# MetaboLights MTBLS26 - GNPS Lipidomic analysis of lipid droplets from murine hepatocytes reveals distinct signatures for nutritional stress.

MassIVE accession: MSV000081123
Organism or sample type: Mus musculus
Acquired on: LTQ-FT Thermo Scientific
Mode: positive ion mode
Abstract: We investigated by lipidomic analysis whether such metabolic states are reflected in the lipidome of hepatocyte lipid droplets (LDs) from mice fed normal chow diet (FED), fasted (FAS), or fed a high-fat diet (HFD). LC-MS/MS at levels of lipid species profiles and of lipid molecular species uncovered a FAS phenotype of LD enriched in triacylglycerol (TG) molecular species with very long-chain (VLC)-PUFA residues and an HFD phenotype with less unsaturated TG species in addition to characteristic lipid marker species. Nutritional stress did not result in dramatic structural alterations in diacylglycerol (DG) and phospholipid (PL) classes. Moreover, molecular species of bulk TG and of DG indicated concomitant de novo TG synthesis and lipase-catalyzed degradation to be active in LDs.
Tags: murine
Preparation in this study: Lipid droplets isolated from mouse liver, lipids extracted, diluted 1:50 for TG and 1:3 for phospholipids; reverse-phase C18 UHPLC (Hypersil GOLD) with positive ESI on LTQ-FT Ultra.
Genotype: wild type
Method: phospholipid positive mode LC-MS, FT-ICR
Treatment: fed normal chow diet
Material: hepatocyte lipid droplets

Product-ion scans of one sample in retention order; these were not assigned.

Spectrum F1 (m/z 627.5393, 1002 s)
327.190 / 24
328.222 / 14
465.352 / 76
466.334 / 100
609.398 / 5
610.349 / 13

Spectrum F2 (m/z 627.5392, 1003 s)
327.204 / 26
328.199 / 14
465.306 / 90
466.295 / 100
609.410 / 7
610.362 / 12

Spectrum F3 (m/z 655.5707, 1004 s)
171.047 / 8
343.239 / 59
345.364 / 4
354.731 / 13
355.323 / 8
369.365 / 100
383.909 / 4
438.128 / 9
466.445 / 21
483.317 / 12
493.773 / 7
511.489 / 66
597.317 / 7

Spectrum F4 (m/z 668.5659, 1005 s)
152.192 / 10
283.237 / 42
311.365 / 97
312.236 / 100
313.297 / 29
329.264 / 8
330.229 / 5
332.259 / 9
353.403 / 5
361.319 / 11
369.301 / 20
384.214 / 13
386.302 / 13
388.283 / 7
479.456 / 23
493.362 / 19
532.408 / 10
549.433 / 10
608.235 / 5

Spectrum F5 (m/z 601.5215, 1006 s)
263.279 / 6
265.206 / 7
319.306 / 9
327.195 / 29
328.189 / 22
339.232 / 8
439.322 / 58
440.308 / 100
527.527 / 8
545.435 / 7

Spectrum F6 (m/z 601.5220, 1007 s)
245.262 / 5
263.168 / 6
265.264 / 6
319.198 / 9
327.198 / 30
328.217 / 20
339.220 / 7
439.313 / 65
440.308 / 100
527.428 / 8
545.376 / 8

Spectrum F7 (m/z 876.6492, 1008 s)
548.450 / 62
550.304 / 100
566.384 / 66
568.439 / 13
577.590 / 16
581.437 / 14
603.458 / 7
693.539 / 8

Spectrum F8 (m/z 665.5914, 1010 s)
256.949 / 12
327.145 / 32
339.317 / 12
353.315 / 100
361.258 / 12
365.039 / 12
383.190 / 89
383.859 / 7
409.282 / 94
476.503 / 10
504.233 / 8
535.654 / 19
553.229 / 31
596.814 / 13
602.400 / 10
605.722 / 13
607.429 / 19
608.396 / 31
609.110 / 56
609.618 / 39
630.681 / 8
648.177 / 20

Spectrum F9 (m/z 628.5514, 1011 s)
327.178 / 15
328.205 / 21
329.174 / 8
465.355 / 30
466.353 / 100
467.321 / 71
610.437 / 11
611.374 / 12

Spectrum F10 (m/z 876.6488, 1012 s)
548.569 / 29
549.543 / 8
550.215 / 44
566.477 / 100
568.347 / 19
577.146 / 14
693.724 / 7

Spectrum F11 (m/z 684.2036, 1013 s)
266.959 / 5
340.978 / 34
354.961 / 20
428.937 / 100

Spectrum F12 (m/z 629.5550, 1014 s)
327.300 / 7
328.202 / 14
329.342 / 18
330.399 / 8
349.203 / 8
356.365 / 5
465.501 / 5
466.361 / 42
467.335 / 100
468.335 / 91
485.330 / 10
612.302 / 18

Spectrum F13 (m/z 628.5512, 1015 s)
327.208 / 14
328.209 / 20
329.193 / 7
465.364 / 27
466.349 / 100
467.338 / 59
610.393 / 11
611.372 / 10

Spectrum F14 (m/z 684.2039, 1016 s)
266.983 / 5
340.948 / 33
354.976 / 19
428.967 / 100

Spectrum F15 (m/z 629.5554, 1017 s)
327.243 / 7
328.242 / 8
329.166 / 14
330.233 / 18
355.222 / 7
440.265 / 6
465.306 / 8
465.808 / 9
466.335 / 33
467.317 / 72
468.421 / 100
485.280 / 24
611.817 / 13
612.650 / 11

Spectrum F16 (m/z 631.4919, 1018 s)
327.189 / 5
349.196 / 20
465.315 / 31
487.295 / 100

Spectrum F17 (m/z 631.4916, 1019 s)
327.202 / 4
349.161 / 16
465.321 / 31
487.298 / 100

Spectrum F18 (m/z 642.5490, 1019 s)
303.249 / 28
304.258 / 19
305.173 / 6
337.324 / 15
338.104 / 18
339.300 / 16
340.272 / 16
359.198 / 100
360.161 / 87
361.188 / 24
362.332 / 34
369.228 / 11
385.344 / 10
386.154 / 14
453.203 / 5

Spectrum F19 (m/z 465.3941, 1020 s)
109.117 / 13
121.152 / 14
123.115 / 5
127.082 / 30
135.098 / 21
149.138 / 12
151.129 / 5
163.079 / 7
165.125 / 5
201.089 / 7
247.200 / 28
265.173 / 100
321.190 / 11
391.298 / 7

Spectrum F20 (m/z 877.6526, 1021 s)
548.512 / 63
549.558 / 13
550.343 / 100
551.276 / 43
552.443 / 43
566.409 / 57
567.520 / 53
568.496 / 8
577.550 / 39
603.538 / 63
694.321 / 8
761.487 / 9
817.580 / 8
827.869 / 11
835.639 / 11

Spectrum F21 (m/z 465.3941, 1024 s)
109.134 / 11
121.103 / 13
123.114 / 5
127.071 / 33
135.115 / 19
149.100 / 14
163.152 / 7
165.132 / 5
201.107 / 7
247.203 / 25
265.178 / 100
321.212 / 10
391.284 / 9

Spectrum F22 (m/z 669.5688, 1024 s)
211.132 / 6
213.226 / 6
241.269 / 11
255.276 / 7
293.306 / 20
295.360 / 8
311.314 / 100
313.333 / 19
331.207 / 6
339.329 / 30
341.352 / 29
367.270 / 12
369.268 / 9
385.270 / 29
387.286 / 7
396.365 / 10
411.496 / 6
511.558 / 10
525.317 / 6
542.686 / 7
623.498 / 5
651.639 / 60

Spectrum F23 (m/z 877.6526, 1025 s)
373.319 / 10
469.327 / 15
521.364 / 6
548.544 / 25
550.344 / 44
551.331 / 100
552.274 / 25
566.481 / 83
567.423 / 61
577.387 / 84
594.547 / 23
603.528 / 36
706.909 / 5
739.687 / 23
809.545 / 7
849.405 / 17
859.262 / 56

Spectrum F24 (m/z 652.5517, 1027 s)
263.175 / 8
327.179 / 4
355.228 / 70
463.308 / 89
491.304 / 100
635.261 / 8

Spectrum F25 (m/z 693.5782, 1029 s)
232.272 / 19
337.397 / 34
351.302 / 30
352.054 / 39
353.182 / 86
354.246 / 60
355.280 / 100
359.375 / 25
381.412 / 21
383.434 / 65
407.159 / 40
408.418 / 84
409.394 / 44
411.309 / 41
413.232 / 39
465.462 / 23
509.543 / 21
624.627 / 33
633.413 / 36
671.652 / 38
675.748 / 29
676.614 / 65

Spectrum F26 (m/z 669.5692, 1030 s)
283.177 / 10
284.178 / 6
293.186 / 44
295.185 / 8
311.313 / 100
313.171 / 15
329.181 / 7
339.292 / 16
341.336 / 92
355.367 / 6
369.190 / 4
384.199 / 7
385.324 / 34
387.208 / 8
546.081 / 7
557.545 / 8
577.414 / 5
601.866 / 4
641.324 / 4
651.520 / 59

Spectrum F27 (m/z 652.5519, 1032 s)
263.180 / 7
327.196 / 5
355.207 / 70
463.305 / 88
491.356 / 100
635.335 / 7

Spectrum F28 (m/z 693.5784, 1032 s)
330.401 / 8
339.279 / 55
342.287 / 34
351.320 / 68
352.303 / 79
353.279 / 24
355.255 / 100
357.310 / 8
361.407 / 17
383.354 / 58
389.367 / 9
407.287 / 46
408.295 / 84
409.268 / 28
411.373 / 92
437.316 / 14
465.296 / 23
533.314 / 9
624.630 / 10
633.658 / 12
675.675 / 38
676.488 / 63

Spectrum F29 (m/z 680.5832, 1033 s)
263.227 / 16
284.225 / 16
311.234 / 19
325.355 / 28
355.436 / 33
356.365 / 19
381.397 / 58
383.351 / 72
385.266 / 27
407.469 / 79
463.267 / 35
490.557 / 58
491.491 / 88
518.590 / 33
519.342 / 41
575.418 / 18
612.456 / 24
645.411 / 48
660.493 / 18
661.758 / 86
662.365 / 20
663.395 / 100

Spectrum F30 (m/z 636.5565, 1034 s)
313.183 / 14
337.286 / 24
339.194 / 28
363.302 / 9
601.434 / 98
619.367 / 100
